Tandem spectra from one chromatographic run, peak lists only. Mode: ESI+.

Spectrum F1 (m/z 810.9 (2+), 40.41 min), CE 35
m/z;Height
1165.5;17
1164.5;29
1065.4;15
793.7;16
788.1;33
737.1;73
736.4;100
722.6;16
680.1;82
666.1;27

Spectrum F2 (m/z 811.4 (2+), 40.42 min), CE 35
m/z;Height
1165.5;17
1164.6;18
794.1;9
788.3;29
737.0;100
736.3;48
722.7;15
681.0;16
680.1;60
666.1;17

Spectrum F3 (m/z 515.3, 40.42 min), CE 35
m/z;Height
497.7;39
479.2;100
461.8;39
395.0;85
369.5;45
368.2;61
353.0;28
335.4;26
283.3;52
245.2;34

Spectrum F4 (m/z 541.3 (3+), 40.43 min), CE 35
m/z;Height
737.5;11
736.7;100
526.0;6
509.9;8
491.5;11

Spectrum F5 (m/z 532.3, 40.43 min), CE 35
m/z;Height
514.5;99
513.5;100
504.4;23
497.5;88
488.1;43
474.6;40
445.3;36
419.8;44
260.9;30
176.3;65

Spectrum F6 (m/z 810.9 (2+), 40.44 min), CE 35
m/z;Height
1221.6;7
1165.6;10
1164.6;16
1065.5;10
788.1;18
737.4;10
736.6;100
722.6;10
680.2;52
665.9;8

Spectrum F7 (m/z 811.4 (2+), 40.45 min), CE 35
m/z;Height
1165.5;13
1164.5;11
1065.5;7
788.3;18
737.5;22
736.7;100
723.0;10
680.4;41
679.8;18
666.2;13

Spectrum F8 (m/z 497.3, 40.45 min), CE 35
m/z;Height
479.3;32
461.4;20
443.4;35
369.4;16
351.3;17
335.3;100
317.3;11
303.4;10
261.4;17
243.3;10

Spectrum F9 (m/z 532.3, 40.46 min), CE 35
m/z;Height
504.4;24
497.1;66
462.8;100
447.5;72
313.6;22
300.3;30
288.0;24
278.1;50

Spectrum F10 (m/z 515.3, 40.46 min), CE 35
m/z;Height
500.9;26
497.7;23
496.9;56
437.1;27
419.2;100
417.4;30
353.5;35
316.5;20
297.2;32
269.3;19

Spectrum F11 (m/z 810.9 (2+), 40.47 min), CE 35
m/z;Height
1165.5;16
1164.6;27
793.3;11
788.2;27
737.0;90
736.3;100
722.6;22
680.5;39
679.8;43
666.1;21

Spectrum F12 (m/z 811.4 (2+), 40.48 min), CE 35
m/z;Height
1165.6;13
1164.6;12
1066.5;9
788.3;18
737.6;25
736.8;100
723.0;15
681.0;10
680.2;46
666.2;12

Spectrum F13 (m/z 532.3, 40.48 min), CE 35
m/z;Height
514.5;100
497.5;39
477.3;30
458.5;39
446.3;24
445.3;57
424.2;28
371.2;7
248.0;15
223.2;21

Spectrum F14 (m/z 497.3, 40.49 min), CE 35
m/z;Height
479.4;32
461.4;25
443.3;31
369.3;20
351.3;17
335.3;100
303.3;8
261.4;22
243.3;11
159.1;8

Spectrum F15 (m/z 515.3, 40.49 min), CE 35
m/z;Height
497.3;100
422.4;8
419.3;13
405.0;14
353.3;9
289.5;7
267.3;9
243.5;20
209.1;12
183.3;8

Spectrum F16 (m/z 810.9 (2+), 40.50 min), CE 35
m/z;Height
1165.6;14
1164.5;31
793.7;13
788.1;35
737.0;100
736.3;84
722.8;19
680.6;53
679.8;45
666.1;24

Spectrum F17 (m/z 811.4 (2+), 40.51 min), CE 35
m/z;Height
1165.6;14
1164.5;9
801.8;6
788.2;15
737.5;20
736.7;100
723.0;7
680.9;11
680.1;41
666.6;8

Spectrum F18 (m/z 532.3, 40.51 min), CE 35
m/z;Height
515.2;100
505.5;65
497.4;81
447.3;29
359.2;44
314.2;71
313.3;28
245.2;71
191.3;50
177.2;39

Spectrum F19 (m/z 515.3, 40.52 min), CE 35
m/z;Height
497.5;94
487.4;12
479.4;100
469.0;20
461.4;20
443.6;24
419.1;22
368.0;97
353.4;20
331.4;18

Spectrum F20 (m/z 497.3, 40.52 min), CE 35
m/z;Height
479.3;28
461.4;21
443.4;30
387.4;9
377.4;9
369.3;22
351.3;14
335.4;100
303.2;9
261.2;16

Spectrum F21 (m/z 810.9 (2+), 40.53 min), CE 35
m/z;Height
1221.5;7
1165.5;8
1164.6;18
793.3;7
788.1;13
737.5;9
736.6;100
722.6;13
680.1;49
666.0;11

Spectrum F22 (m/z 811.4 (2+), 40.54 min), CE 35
m/z;Height
1165.5;15
1164.6;18
793.2;10
788.2;28
737.1;100
736.3;52
722.7;17
681.0;12
680.2;67
666.2;18

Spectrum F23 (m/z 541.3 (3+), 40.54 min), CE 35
m/z;Height
736.9;100
680.4;4
526.1;8
509.9;10
498.1;5
491.8;13

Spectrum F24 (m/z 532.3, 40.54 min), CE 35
m/z;Height
495.4;68
419.7;100
345.3;10
335.5;21
251.2;63
243.4;59

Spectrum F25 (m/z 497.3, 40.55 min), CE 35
m/z;Height
479.3;33
461.2;17
443.4;29
387.4;9
369.3;21
351.3;19
335.4;100
261.3;19
243.3;11
173.1;9

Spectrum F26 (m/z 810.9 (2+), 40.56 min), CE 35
m/z;Height
1221.5;7
1165.5;10
1164.4;15
1065.4;7
788.1;20
737.4;14
736.6;100
722.6;13
680.1;58
665.9;9

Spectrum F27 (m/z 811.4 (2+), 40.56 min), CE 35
m/z;Height
1165.6;16
1164.5;10
793.2;8
788.3;16
737.5;33
736.7;100
722.8;12
681.0;12
680.2;44
666.5;16

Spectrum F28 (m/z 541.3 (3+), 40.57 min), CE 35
m/z;Height
737.5;6
736.8;100
526.0;5
509.8;9
491.5;13

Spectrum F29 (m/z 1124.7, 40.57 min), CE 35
m/z;Height
1106.7;29
1105.7;18
1066.7;100
1065.8;93
995.6;7
994.6;6

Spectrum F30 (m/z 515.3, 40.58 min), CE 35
m/z;Height
498.4;32
497.4;100
460.2;42
386.2;93
381.1;31
368.1;59
367.1;37
353.5;33
340.0;41
161.1;46

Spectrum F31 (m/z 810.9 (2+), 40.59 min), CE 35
m/z;Height
1165.6;14
1164.6;30
1065.4;11
793.2;14
788.1;21
737.1;79
736.4;100
722.7;19
680.1;69
666.6;13

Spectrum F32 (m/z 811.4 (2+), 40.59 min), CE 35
m/z;Height
1165.5;11
1164.6;15
793.2;8
788.6;11
737.5;20
736.7;100
722.7;10
681.0;12
680.2;43
666.6;7

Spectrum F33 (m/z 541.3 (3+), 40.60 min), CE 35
m/z;Height
737.4;8
736.8;100
680.2;5
525.8;7
510.0;10
497.9;4
491.5;16

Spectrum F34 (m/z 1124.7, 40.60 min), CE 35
m/z;Height
1106.7;27
1105.7;14
1096.7;5
1066.7;100
1065.7;66
1038.7;4
995.6;7
994.5;5

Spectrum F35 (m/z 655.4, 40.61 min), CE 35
m/z;Height
638.7;60
637.1;95
627.3;72
625.1;67
565.4;45
504.6;100
455.3;46
443.4;91
417.3;49
280.1;50

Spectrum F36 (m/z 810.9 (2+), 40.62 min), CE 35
m/z;Height
1221.5;12
1165.6;15
1164.6;31
788.1;27
737.0;86
736.4;100
722.7;22
680.5;39
679.9;56
666.0;19

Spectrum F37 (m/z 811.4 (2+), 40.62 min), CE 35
m/z;Height
1165.6;17
1164.5;13
794.1;10
789.1;9
788.3;16
737.5;27
736.7;100
723.0;15
680.6;37
680.0;28

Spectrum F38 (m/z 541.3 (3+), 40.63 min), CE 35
m/z;Height
736.9;100
680.3;6
526.0;5
510.0;13
491.7;14

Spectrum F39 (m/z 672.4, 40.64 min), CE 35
m/z;Height
659.0;52
654.5;35
637.0;63
628.4;59
492.4;71
459.3;54
380.7;38
331.3;100
313.4;39
311.3;35

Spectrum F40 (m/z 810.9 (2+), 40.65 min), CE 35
m/z;Height
1221.5;7
1165.5;10
1164.5;20
793.2;9
788.1;19
737.6;9
736.6;100
722.7;14
681.0;7
680.1;47

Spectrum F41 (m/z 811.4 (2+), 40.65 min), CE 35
m/z;Height
1165.6;11
1164.4;16
793.4;10
788.2;16
737.5;19
736.7;100
722.7;14
681.0;10
680.1;44
666.2;12

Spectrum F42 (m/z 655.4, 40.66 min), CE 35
m/z;Height
637.4;16
636.6;38
623.2;9
619.6;8
583.3;26
540.2;16
523.3;16
449.4;9
443.3;100
332.2;12

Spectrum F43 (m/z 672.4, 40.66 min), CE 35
m/z;Height
655.4;23
650.6;21
586.8;26
585.2;67
558.4;30
556.3;25
492.3;25
331.1;100
314.4;19
233.5;22

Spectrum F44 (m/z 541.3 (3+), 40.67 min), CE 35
m/z;Height
737.4;12
736.7;100
680.2;5
509.9;11
491.5;13

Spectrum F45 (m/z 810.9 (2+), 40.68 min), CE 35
m/z;Height
1165.6;10
1164.5;16
788.1;15
737.5;10
736.6;100
727.7;8
722.5;9
680.5;22
679.8;27
666.0;12

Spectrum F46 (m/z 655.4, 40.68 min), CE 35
m/z;Height
637.4;100
623.2;27
596.4;20
595.5;27
571.5;24
564.8;25
506.4;23
486.3;64
397.2;22
195.1;26

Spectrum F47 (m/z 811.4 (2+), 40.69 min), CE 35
m/z;Height
1165.6;12
1164.6;15
793.7;8
788.2;19
737.5;26
736.7;100
723.1;11
680.6;36
679.9;24
666.2;13

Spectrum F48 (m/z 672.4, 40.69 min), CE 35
m/z;Height
653.9;42
612.3;94
574.2;38
569.8;62
568.3;64
516.8;40
492.9;100
479.7;61
444.2;57
331.4;59

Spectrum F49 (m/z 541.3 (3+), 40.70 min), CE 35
m/z;Height
736.8;100
680.2;4
525.9;6
510.0;9
491.6;12

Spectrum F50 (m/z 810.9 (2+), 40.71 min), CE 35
m/z;Height
1165.6;9
1164.5;16
1065.5;7
788.1;21
737.6;12
736.6;100
722.7;10
680.9;7
680.1;47
666.1;13

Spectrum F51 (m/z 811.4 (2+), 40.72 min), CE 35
m/z;Height
1221.6;7
1165.5;13
1164.5;16
788.2;15
737.5;22
736.6;100
722.7;15
681.0;10
680.1;45
666.1;14

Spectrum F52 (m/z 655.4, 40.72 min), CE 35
m/z;Height
638.0;72
637.2;100
635.7;41
623.9;47
618.2;38
609.3;80
547.5;23
444.5;20
344.7;93
298.4;21

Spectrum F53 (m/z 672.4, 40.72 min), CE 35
m/z;Height
641.2;27
584.0;21
559.7;41
512.3;33
492.8;40
460.5;39
459.5;25
331.1;100
313.3;78
298.2;22

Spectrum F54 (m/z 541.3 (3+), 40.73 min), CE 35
m/z;Height
736.8;100
680.2;5
525.9;5
509.9;8
498.0;4
491.5;12

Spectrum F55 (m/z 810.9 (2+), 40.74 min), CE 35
m/z;Height
1165.6;9
1164.5;16
793.1;7
788.1;19
737.4;9
736.6;100
722.6;14
680.6;20
679.9;25
666.1;11

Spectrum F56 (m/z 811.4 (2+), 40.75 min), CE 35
m/z;Height
1165.6;17
1164.5;13
793.6;12
788.2;19
737.5;28
736.7;100
722.8;14
680.5;39
679.9;17
666.2;16

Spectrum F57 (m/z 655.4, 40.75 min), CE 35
m/z;Height
637.5;58
636.6;100
611.4;37
450.4;51
447.4;85
411.5;94
402.6;96
374.3;65
313.5;49
274.4;49

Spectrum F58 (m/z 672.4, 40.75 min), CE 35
m/z;Height
659.3;53
654.3;72
651.8;31
637.4;24
627.2;33
542.2;69
525.6;100
492.4;35
460.4;26
342.1;21

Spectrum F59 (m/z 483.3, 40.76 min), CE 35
m/z;Height
475.6;92
466.2;100
464.9;74
409.4;44
404.9;32
394.1;23
353.5;27
326.5;29
311.2;27
227.5;21

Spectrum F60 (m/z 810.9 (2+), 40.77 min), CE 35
m/z;Height
1165.6;10
1164.6;15
1065.6;7
794.0;7
788.2;16
737.4;10
736.6;100
722.4;7
680.0;47
665.8;7

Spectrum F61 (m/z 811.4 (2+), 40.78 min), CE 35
m/z;Height
1165.5;11
1164.5;12
801.8;9
788.2;20
737.5;24
736.6;100
722.8;15
681.0;12
680.2;47
666.1;15

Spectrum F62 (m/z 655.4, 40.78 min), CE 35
m/z;Height
637.4;88
623.4;42
603.1;76
516.4;47
500.8;42
488.1;100
447.6;49
443.4;66
411.4;62
323.2;68

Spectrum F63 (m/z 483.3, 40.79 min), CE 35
m/z;Height
475.5;61
466.4;59
465.0;87
455.1;98
447.4;100
396.4;95
311.6;54
283.1;54
275.2;74
239.4;70

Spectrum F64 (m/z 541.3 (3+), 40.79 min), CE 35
m/z;Height
737.4;10
736.8;100
680.4;6
526.0;10
509.9;8
498.2;5
491.6;14

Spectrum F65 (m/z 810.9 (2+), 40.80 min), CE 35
m/z;Height
1165.5;22
1164.6;33
1065.5;16
788.6;24
787.8;17
737.0;100
736.3;99
723.3;17
680.1;91
666.0;28

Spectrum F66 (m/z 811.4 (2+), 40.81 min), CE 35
m/z;Height
1165.5;15
1164.5;17
1065.5;5
788.3;24
737.6;21
736.7;100
722.7;14
681.1;12
680.1;49
666.6;9

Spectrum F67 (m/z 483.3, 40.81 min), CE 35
m/z;Height
474.6;40
473.9;62
465.0;70
451.0;40
447.2;75
443.2;93
436.8;63
333.7;57
310.7;45
283.3;100

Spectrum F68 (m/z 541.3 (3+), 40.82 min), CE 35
m/z;Height
736.9;100
680.3;4
525.9;6
509.9;7
491.5;13

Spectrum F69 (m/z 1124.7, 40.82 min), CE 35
m/z;Height
1106.7;24
1105.7;19
1066.6;100
1065.6;82
995.8;6
994.8;7

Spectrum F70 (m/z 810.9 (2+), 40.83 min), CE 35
m/z;Height
1221.5;12
1165.7;15
1164.5;27
788.2;26
737.0;69
736.3;100
722.6;14
680.5;34
679.8;44
666.1;18

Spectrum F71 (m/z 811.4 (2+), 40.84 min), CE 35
m/z;Height
1165.5;14
1164.5;12
793.8;8
788.2;16
737.5;34
736.7;100
722.8;13
681.0;14
680.2;58
666.2;11

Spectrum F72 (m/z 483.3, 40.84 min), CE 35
m/z;Height
475.4;22
466.0;15
465.1;100
430.6;21
356.1;18
332.8;13
307.3;19
284.2;28
276.2;14
254.5;15

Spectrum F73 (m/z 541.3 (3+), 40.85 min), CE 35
m/z;Height
737.5;9
736.8;100
680.2;6
526.1;4
509.9;10
498.1;4
491.6;13

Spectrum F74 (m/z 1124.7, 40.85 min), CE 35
m/z;Height
1106.7;24
1105.6;12
1066.6;100
1065.6;61
995.7;7
994.6;6

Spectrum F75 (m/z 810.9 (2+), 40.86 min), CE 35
m/z;Height
1221.7;13
1164.6;23
793.2;12
788.5;14
787.9;16
737.0;73
736.4;100
723.0;13
680.1;87
666.1;29

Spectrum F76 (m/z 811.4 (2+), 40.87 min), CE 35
m/z;Height
1165.6;12
1164.6;13
793.6;12
788.2;20
737.0;100
736.2;44
722.7;16
680.5;44
679.9;21
666.2;15

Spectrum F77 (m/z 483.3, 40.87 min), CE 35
m/z;Height
466.2;20
465.3;100
456.5;23
447.3;24
334.2;20
333.2;22
297.7;42
239.2;20
225.8;20
195.5;25

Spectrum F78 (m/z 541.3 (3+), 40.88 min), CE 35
m/z;Height
736.8;100
525.8;5
509.9;8
491.5;13

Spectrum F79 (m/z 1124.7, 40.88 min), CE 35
m/z;Height
1106.7;28
1105.7;12
1066.7;100
1065.8;67
1038.8;5
995.6;8
994.6;5

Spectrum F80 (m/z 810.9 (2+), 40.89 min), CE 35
m/z;Height
1165.5;10
1164.5;14
1065.5;8
788.6;14
787.8;10
737.5;14
736.6;100
722.7;10
680.1;52
666.0;12

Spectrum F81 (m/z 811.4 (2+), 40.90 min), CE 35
m/z;Height
1165.6;14
1164.6;12
789.0;8
788.3;19
737.5;26
736.8;100
722.8;11
681.0;14
680.2;46
666.2;16

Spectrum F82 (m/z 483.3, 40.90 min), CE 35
m/z;Height
473.6;21
469.3;32
466.3;66
464.9;100
441.9;23
378.4;41
335.6;35
311.5;28
283.1;29
276.3;21

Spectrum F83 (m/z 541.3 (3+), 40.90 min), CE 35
m/z;Height
737.4;13
736.8;100
680.3;4
526.1;5
509.9;10
491.6;14

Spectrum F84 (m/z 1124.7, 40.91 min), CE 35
m/z;Height
1106.7;25
1105.7;23
1066.6;97
1065.7;100
995.6;7
994.6;8

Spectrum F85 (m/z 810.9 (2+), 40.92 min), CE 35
m/z;Height
1165.6;13
1164.5;25
1065.5;13
793.3;14
788.1;31
737.0;100
736.3;96
722.6;17
680.1;91
666.0;22

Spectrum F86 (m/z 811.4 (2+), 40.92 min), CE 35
m/z;Height
1165.6;17
1164.5;14
788.6;16
787.9;12
737.1;100
736.3;46
722.7;15
680.5;46
679.9;23
666.1;14

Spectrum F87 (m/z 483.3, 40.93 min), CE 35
m/z;Height
467.7;38
466.6;21
465.1;100
447.5;29
355.4;31
333.6;39
327.3;41
311.2;43
219.3;33
210.2;26

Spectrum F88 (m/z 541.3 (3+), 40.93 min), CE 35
m/z;Height
737.4;9
736.7;100
680.2;6
525.8;7
509.9;10
498.1;5
491.5;17

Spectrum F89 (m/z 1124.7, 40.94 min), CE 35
m/z;Height
1106.7;26
1105.7;22
1096.7;4
1066.6;98
1065.7;100
995.7;7
994.6;7

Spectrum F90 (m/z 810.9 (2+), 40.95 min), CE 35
m/z;Height
1221.5;13
1165.6;15
1164.6;29
1065.5;14
788.1;32
737.0;79
736.3;100
722.6;21
680.1;85
666.1;25

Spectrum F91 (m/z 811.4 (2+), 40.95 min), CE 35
m/z;Height
1165.6;12
1164.6;7
793.8;7
788.5;23
736.9;100
723.6;6
722.8;7
681.0;13
680.2;35
666.3;11

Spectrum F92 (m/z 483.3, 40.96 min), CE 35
m/z;Height
469.4;25
468.1;28
464.7;75
452.6;36
447.1;41
442.2;34
335.5;31
283.3;100
171.2;41
165.3;27

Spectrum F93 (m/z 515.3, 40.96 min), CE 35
m/z;Height
497.4;51
487.8;100
461.3;42
430.5;58
425.3;44
419.4;24
371.1;34
365.1;24
353.4;79
252.2;24

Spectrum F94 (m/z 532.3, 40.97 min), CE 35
m/z;Height
520.8;40
514.3;16
505.3;17
504.4;16
458.6;27
423.1;21
419.6;19
417.9;28
353.4;100
296.2;25

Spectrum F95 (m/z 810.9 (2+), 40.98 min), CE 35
m/z;Height
1221.6;14
1164.6;31
1065.5;17
788.1;35
737.0;79
736.4;100
722.6;28
680.4;43
679.8;52
666.6;15

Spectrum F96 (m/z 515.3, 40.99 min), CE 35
m/z;Height
497.3;100
487.3;41
480.6;26
473.3;28
437.4;32
398.4;32
368.3;24
284.2;40
223.4;21
163.2;52

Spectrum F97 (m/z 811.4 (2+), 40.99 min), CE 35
m/z;Height
1165.5;15
1164.5;10
793.7;8
788.2;15
737.5;22
736.8;100
722.7;12
681.1;13
680.2;45
666.2;12

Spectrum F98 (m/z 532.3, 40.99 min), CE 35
m/z;Height
515.1;76
497.3;100
423.6;17
405.3;24
401.3;27
387.3;31
353.2;63
303.2;23
296.1;13
261.2;34

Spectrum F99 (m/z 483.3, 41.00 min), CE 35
m/z;Height
465.8;82
462.7;83
455.0;100
447.2;17
424.4;27
319.4;23
238.5;59
215.3;32

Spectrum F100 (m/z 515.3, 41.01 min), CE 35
m/z;Height
456.4;100
443.8;95
419.2;52
413.8;28
379.4;46
370.6;28
369.1;94
368.4;27
353.7;33
269.3;51

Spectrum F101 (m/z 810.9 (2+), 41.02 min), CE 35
m/z;Height
1221.5;8
1165.5;9
1164.5;16
1065.5;8
788.1;21
737.5;11
736.6;100
722.7;17
680.1;55
666.0;12

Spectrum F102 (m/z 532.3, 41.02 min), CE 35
m/z;Height
515.0;100
504.3;31
497.0;65
486.6;29
423.1;79
405.2;21
387.6;35
359.2;25
353.2;98
261.0;25

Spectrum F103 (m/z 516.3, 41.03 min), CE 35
m/z;Height
498.4;100
485.6;8
480.6;17
420.6;7
396.3;26
354.5;16
308.7;8
304.3;7
269.5;22
169.2;15

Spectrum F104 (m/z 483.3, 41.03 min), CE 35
m/z;Height
474.2;98
465.4;37
441.9;61
396.3;36
356.2;30
355.0;51
349.4;100
337.0;16
253.3;27
200.7;41

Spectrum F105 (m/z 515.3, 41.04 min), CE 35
m/z;Height
437.3;28
418.5;35
387.3;29
371.4;74
359.4;11
353.7;100
340.0;33
335.5;15
273.5;21

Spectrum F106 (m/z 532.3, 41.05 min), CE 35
m/z;Height
514.7;63
497.2;47
423.4;35
422.8;19
405.3;100
387.4;47
369.4;27
353.3;44
261.5;31
243.1;29

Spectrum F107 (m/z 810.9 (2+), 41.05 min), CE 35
m/z;Height
1165.6;12
1164.5;15
788.5;10
787.8;8
737.5;12
736.6;100
722.6;16
680.5;22
679.8;32
666.1;12

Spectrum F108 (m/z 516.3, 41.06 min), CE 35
m/z;Height
498.4;100
436.9;20
424.3;36
420.2;14
406.5;26
403.3;49
398.1;6
386.7;11
333.4;9
304.3;11

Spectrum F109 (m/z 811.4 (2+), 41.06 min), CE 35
m/z;Height
1165.6;12
1164.6;15
793.6;12
788.2;17
737.5;20
736.7;100
723.1;9
681.0;11
680.2;45
666.6;11

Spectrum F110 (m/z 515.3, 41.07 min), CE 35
m/z;Height
472.5;100
423.4;29
358.9;13
321.5;33
307.2;18
281.2;11

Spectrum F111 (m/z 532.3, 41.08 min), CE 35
m/z;Height
515.4;11
514.6;39
497.2;94
423.3;80
405.4;100
387.3;52
369.4;38
353.4;31
351.3;16
315.3;8

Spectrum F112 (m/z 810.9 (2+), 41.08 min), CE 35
m/z;Height
1165.6;8
1164.5;15
788.5;9
787.8;8
737.5;11
736.6;100
722.6;10
680.5;24
679.8;28
666.1;13

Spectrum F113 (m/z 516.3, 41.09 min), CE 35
m/z;Height
498.1;43
471.2;41
446.5;73
430.0;26
416.6;31
372.2;100
370.2;39
359.3;47
287.7;53
207.3;58

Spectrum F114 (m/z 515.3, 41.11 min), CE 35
m/z;Height
497.1;82
487.1;84
456.3;100
431.2;76
354.3;53
328.2;82

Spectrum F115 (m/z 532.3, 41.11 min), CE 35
m/z;Height
497.3;80
423.3;34
422.7;11
405.2;100
387.3;64
369.3;43
359.4;11
351.4;25
314.5;10
277.3;15

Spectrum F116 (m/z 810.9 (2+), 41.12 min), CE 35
m/z;Height
1164.6;18
1065.3;8
788.5;12
787.8;9
737.5;12
736.6;100
723.1;10
722.4;9
680.1;48
666.1;13

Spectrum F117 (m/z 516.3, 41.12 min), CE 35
m/z;Height
499.4;31
498.3;100
480.5;38
444.6;25
403.2;40
395.4;77
376.7;58
354.2;46
353.2;38
328.2;60

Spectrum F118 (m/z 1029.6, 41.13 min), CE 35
m/z;Height
669.4;100

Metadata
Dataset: Comparison of leaf metabolites among spinach varieties 2
